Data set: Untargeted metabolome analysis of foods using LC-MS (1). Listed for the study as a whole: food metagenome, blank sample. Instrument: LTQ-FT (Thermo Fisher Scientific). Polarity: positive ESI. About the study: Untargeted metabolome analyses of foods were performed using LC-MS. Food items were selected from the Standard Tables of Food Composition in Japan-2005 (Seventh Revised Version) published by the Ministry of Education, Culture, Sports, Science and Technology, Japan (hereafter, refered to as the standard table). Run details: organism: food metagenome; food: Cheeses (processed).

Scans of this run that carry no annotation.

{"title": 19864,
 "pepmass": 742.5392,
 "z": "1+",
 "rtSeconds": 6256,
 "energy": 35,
 "data": [[453.5034, 1], [455.2553, 1], [465.4271, 2], [523.5735, 2], [601.5309, 100], [724.8201, 1]]}

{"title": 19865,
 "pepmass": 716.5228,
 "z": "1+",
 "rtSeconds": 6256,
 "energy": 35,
 "data": [[566.6536, 2], [575.5199, 100], [697.8965, 1], [698.6066, 2], [699.4302, 9]]}

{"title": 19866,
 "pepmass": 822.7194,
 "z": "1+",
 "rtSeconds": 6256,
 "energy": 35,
 "data": [[249.2200, 8], [281.1957, 6], [491.4695, 23], [493.4387, 61], [494.4644, 6], [495.5631, 40], [497.7881, 4], [507.3334, 8], [508.6010, 8], [509.5685, 10], [535.6659, 13], [537.4110, 6], [545.4438, 23], [547.3004, 7], [549.6002, 5], [551.6863, 7], [563.3355, 6], [565.6492, 5], [573.5054, 13], [577.6982, 3], [587.5289, 4], [590.5010, 10], [591.8842, 4], [601.6497, 30], [603.8270, 6], [618.7991, 11], [619.7408, 7], [635.6097, 5], [699.5425, 5], [755.8478, 16], [773.0841, 89], [773.7215, 100], [787.4155, 11], [791.4471, 11], [792.3444, 7], [803.2659, 3]]}

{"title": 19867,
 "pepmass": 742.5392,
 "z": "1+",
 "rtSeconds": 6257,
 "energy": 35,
 "data": [[409.1656, 6], [426.7017, 8], [437.6860, 7], [455.1907, 12], [456.5054, 12], [463.7606, 12], [477.7130, 5], [483.3219, 5], [485.8710, 6], [487.4551, 11], [495.3271, 4], [501.3290, 4], [507.4236, 12], [509.0908, 8], [517.7496, 5], [520.9627, 5], [523.6303, 57], [553.5040, 7], [573.3279, 3], [579.8109, 16], [585.5832, 12], [599.8992, 9], [601.8173, 20], [602.6345, 100], [626.3644, 3], [637.8880, 6], [655.5576, 11], [669.2239, 18], [674.0100, 8], [683.3878, 10], [685.4702, 5], [694.8643, 5], [709.6017, 8], [711.8958, 9], [725.0513, 4], [725.6951, 17]]}

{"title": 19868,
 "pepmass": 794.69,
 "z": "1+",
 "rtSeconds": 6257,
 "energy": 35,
 "data": [[327.1850, 5], [361.4120, 3], [390.1558, 2], [451.6533, 2], [452.9164, 5], [467.4166, 100], [469.4474, 2], [479.3781, 11], [481.7125, 6], [507.4963, 50], [509.6131, 3], [519.7949, 6], [523.5419, 14], [535.5317, 19], [562.5045, 2], [563.6111, 13], [565.7430, 5], [575.5859, 2], [577.5766, 5], [591.6474, 65], [592.5656, 4], [593.5880, 5], [595.6215, 5], [619.5616, 3], [634.5324, 2], [653.5997, 15], [661.6780, 2], [663.9494, 3], [666.7651, 4], [736.4878, 5], [748.5681, 5], [762.2738, 3], [763.4646, 21], [767.6628, 2], [776.5129, 2], [777.1880, 4]]}

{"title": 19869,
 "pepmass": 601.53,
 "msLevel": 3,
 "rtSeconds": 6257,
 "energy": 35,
 "data": [[187.3181, 32], [189.1566, 10], [193.0250, 13], [195.3302, 7], [203.0691, 36], [215.4517, 22], [221.3639, 11], [224.8762, 11], [233.6602, 16], [235.5060, 16], [245.4357, 16], [263.4338, 50], [265.3679, 100], [277.3952, 14], [301.2062, 4], [305.2419, 23], [311.6589, 12], [319.3852, 33], [321.1346, 8], [337.4550, 13], [339.4349, 45], [393.4984, 12], [527.7081, 10], [545.9900, 27]]}

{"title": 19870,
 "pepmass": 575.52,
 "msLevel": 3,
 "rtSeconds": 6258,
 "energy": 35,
 "data": [[163.0365, 7], [175.0723, 19], [177.2976, 5], [191.1098, 3], [205.0282, 5], [221.1830, 5], [236.8404, 7], [237.4911, 24], [239.1418, 36], [245.1994, 35], [249.1450, 19], [255.3185, 4], [263.1571, 86], [277.0673, 12], [283.2849, 2], [297.1849, 34], [301.4684, 12], [313.4423, 36], [319.3557, 100], [321.4606, 14], [335.5004, 7], [361.7926, 8], [403.2059, 23], [415.5637, 16], [483.4039, 2], [501.6852, 38], [519.3985, 8], [557.9527, 17]]}

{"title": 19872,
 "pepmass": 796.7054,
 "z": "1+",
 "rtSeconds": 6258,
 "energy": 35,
 "data": [[339.3760, 6], [439.5251, 6], [453.3920, 7], [467.3970, 100], [468.4053, 31], [469.5740, 16], [482.3743, 7], [491.3686, 26], [493.6039, 19], [507.4830, 14], [508.5213, 36], [509.4800, 26], [519.6672, 22], [521.5441, 13], [523.5790, 10], [537.5666, 18], [547.4326, 6], [551.4091, 6], [564.3021, 12], [565.5547, 11], [575.6239, 31], [577.3926, 19], [578.9966, 6], [592.6577, 11], [593.6459, 25], [603.7401, 10], [634.3957, 6], [654.4870, 6], [690.7147, 11], [694.6468, 6], [729.6752, 6], [747.4886, 41], [750.8075, 5], [762.2363, 6], [764.5042, 8], [778.1417, 14]]}

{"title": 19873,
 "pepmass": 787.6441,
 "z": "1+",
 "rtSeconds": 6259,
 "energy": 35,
 "data": [[263.2952, 3], [293.3176, 6], [319.3782, 17], [321.3771, 42], [323.3225, 5], [367.0362, 3], [467.4325, 10], [487.4247, 3], [489.4509, 12], [503.4255, 7], [504.3524, 5], [505.4551, 31], [515.5964, 10], [529.4302, 15], [530.5777, 27], [531.4740, 100], [545.5395, 3], [558.0098, 8], [558.9326, 6], [559.5384, 53], [561.5728, 5], [571.6427, 4], [586.7227, 13], [587.5779, 57], [588.3968, 4], [599.6371, 5], [613.5478, 4], [614.8535, 44], [615.7368, 75], [617.7287, 7], [642.6163, 7], [643.6439, 13], [654.7385, 3], [741.7965, 3], [743.9086, 3], [769.4079, 4]]}

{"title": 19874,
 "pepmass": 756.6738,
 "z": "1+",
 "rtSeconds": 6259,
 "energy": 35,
 "data": [[267.3182, 19], [329.3797, 36], [373.1335, 27], [411.4313, 15], [435.4564, 25], [437.3806, 21], [467.4922, 32], [496.4376, 17], [511.3566, 31], [514.5362, 12], [521.0510, 25], [537.7097, 24], [551.6373, 43], [553.2126, 28], [565.7681, 25], [566.8450, 20], [568.4070, 58], [582.2742, 24], [594.1729, 18], [603.7005, 8], [607.3622, 11], [612.4729, 25], [615.7478, 100], [655.4879, 17], [657.6499, 19], [689.6611, 19], [698.7065, 14], [707.2804, 33], [738.3929, 9], [739.3271, 10]]}

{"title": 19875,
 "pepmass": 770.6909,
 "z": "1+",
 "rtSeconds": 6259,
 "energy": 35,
 "data": [[253.2401, 48], [323.3513, 33], [369.9720, 99], [374.0729, 33], [377.3770, 32], [402.3101, 78], [419.1509, 38], [437.4124, 94], [463.2739, 30], [465.5476, 28], [473.5273, 61], [474.3058, 46], [512.4003, 59], [517.8694, 22], [523.6981, 24], [535.1891, 40], [536.5330, 30], [545.7151, 38], [546.3998, 28], [565.7049, 41], [567.6314, 28], [599.2068, 30], [610.8380, 23], [624.5414, 100], [629.6177, 29], [638.5662, 30], [640.7377, 48], [644.2108, 41], [668.9240, 47], [672.6526, 22], [685.7071, 51], [703.8629, 48], [709.9640, 56], [739.2007, 24], [752.4549, 62], [753.6992, 67]]}

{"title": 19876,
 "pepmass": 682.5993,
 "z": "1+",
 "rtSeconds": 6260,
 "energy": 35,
 "data": [[369.3784, 2], [383.3927, 100], [409.4057, 16], [411.3212, 14], [417.4323, 2], [425.5136, 4], [426.4925, 3], [437.4141, 54], [439.0811, 4], [439.9446, 1], [458.3848, 4], [465.4602, 12], [472.2011, 1], [493.4506, 13], [495.3881, 3], [510.7645, 2], [521.5062, 34], [527.6972, 1], [536.6816, 1], [548.9684, 9], [549.6190, 54], [555.0411, 2], [573.2017, 1], [577.6304, 2], [581.4189, 1], [595.5363, 2], [617.3038, 1], [623.2141, 2], [633.4645, 7], [651.2416, 2], [664.9412, 12], [665.7430, 25]]}
